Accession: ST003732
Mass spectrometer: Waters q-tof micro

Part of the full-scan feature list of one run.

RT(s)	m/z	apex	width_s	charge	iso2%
318	807.639	2.0e3	3	-	-
318	916.676	2.0e3	3	1	-
318	802.559	1.4e3	4	1	-
319	554.552	2.9e3	3	-	-
319	763.513	1.6e3	2	3	-
319	800.561	6.2e3	7	-	-
319	804.588	3.3e3	3	1	-
319	793.632	1.8e3	3	-	-
319	795.100	1.7e3	1	-	-
319	601.520	1.5e3	4	1	-
319	337.276	2.4e3	3	-	-
319	758.587	7.5e3	3	-	-
319	763.120	2.8e3	1	-	-
319	763.269	2.0e3	1	-	-
319	807.615	1.7e3	3	-	-
320	1192.403	4.1e3	3	-	-
320	679.434	3.7e3	3	1	-
320	1178.398	2.4e3	3	2	-
320	763.263	2.0e3	2	-	-
320	794.586	2.7e3	2	1	-
320	798.093	1.6e3	3	1	-
320	339.290	2.9e3	5	-	-
320	789.537	2.6e3	6	-	-
320	778.583	2.1e3	1	-	-
320	1179.890	1.7e3	2	-	-
320	732.560	4.3e3	3	-	-
320	1191.403	3.1e3	5	2	-
320	789.768	2.4e3	2	-	-
320	795.083	1.6e3	4	-	-
321	629.553	7.5e3	3	1	-
321	789.446	2.8e3	3	2	-
321	790.088	2.0e3	2	-	-
321	1192.899	1.9e3	4	-	-
321	792.556	1.0e4	3	1	-
321	790.457	2.6e3	2	-	-
321	789.888	2.4e3	3	-	-
321	848.641	2.1e3	1	-	-
321	811.110	1.8e3	2	-	-
321	807.582	1.7e3	2	-	-
321	813.603	2.7e3	8	-	-
321	776.585	1.4e3	2	-	-
322	842.586	1.9e3	7	-	-
322	801.664	1.8e3	1	-	-
322	781.611	5.3e3	2	-	-
322	788.534	3.0e3	3	-	-
322	811.094	1.8e3	3	-	-
322	766.565	1.8e3	3	-	-
323	878.592	1.1e4	5	1	-
323	846.652	1.0e4	5	1	-
323	801.563	3.0e3	7	-	-
323	850.668	2.4e3	2	-	-
323	768.602	2.3e3	3	-	-
323	895.572	1.7e3	2	-	-
323	758.612	1.5e3	3	-	-
323	851.652	1.4e3	2	-	-
323	807.634	6.4e3	3	1	-
323	769.581	1.8e3	2	-	-
323	821.624	5.6e3	3	-	-
323	716.562	3.0e3	4	-	-
323	828.600	2.6e3	2	-	-
323	845.627	2.2e3	1	-	-
323	827.651	1.9e3	1	-	-
323	917.685	1.4e3	4	-	-
324	852.588	1.0e4	3	1	-
324	631.571	5.8e3	5	-	-
324	904.606	4.7e3	3	1	-
324	801.642	4.5e3	2	-	-
324	647.548	2.3e3	2	-	-
324	880.601	2.2e3	3	-	-
324	748.567	1.9e3	2	-	-
324	757.592	5.4e3	4	-	-
324	828.576	4.4e3	6	-	-
324	610.540	1.8e3	4	-	-
324	667.647	1.5e3	2	-	-
324	895.582	1.5e3	1	-	-
324	696.652	5.4e3	2	1	-
324	731.574	2.3e3	3	-	-
324	769.569	2.1e3	2	-	-
324	844.603	7.1e3	1	-	-
324	548.543	7.1e3	2	1	-
324	916.679	3.2e3	2	-	-
324	632.578	2.5e3	3	-	-
324	872.684	2.0e3	2	-	-
324	850.626	1.9e3	3	-	-
324	566.552	1.7e3	3	-	-
324	833.653	6.6e3	5	-	-
324	854.594	2.7e3	3	-	-
324	812.540	2.4e3	2	-	-
324	930.620	1.4e3	2	-	-
325	874.659	3.7e3	1	-	-
325	818.648	3.1e3	5	-	-
325	806.600	2.4e3	3	-	-
325	102.128	1.7e3	5	-	-
325	793.576	1.6e3	2	-	-
325	862.631	9.4e3	4	1	-
325	852.640	4.9e3	2	1	-
325	890.660	2.6e3	4	-	-
325	708.511	1.8e3	2	1	-
325	834.655	3.9e3	6	-	-
325	551.377	3.4e3	4	2	-
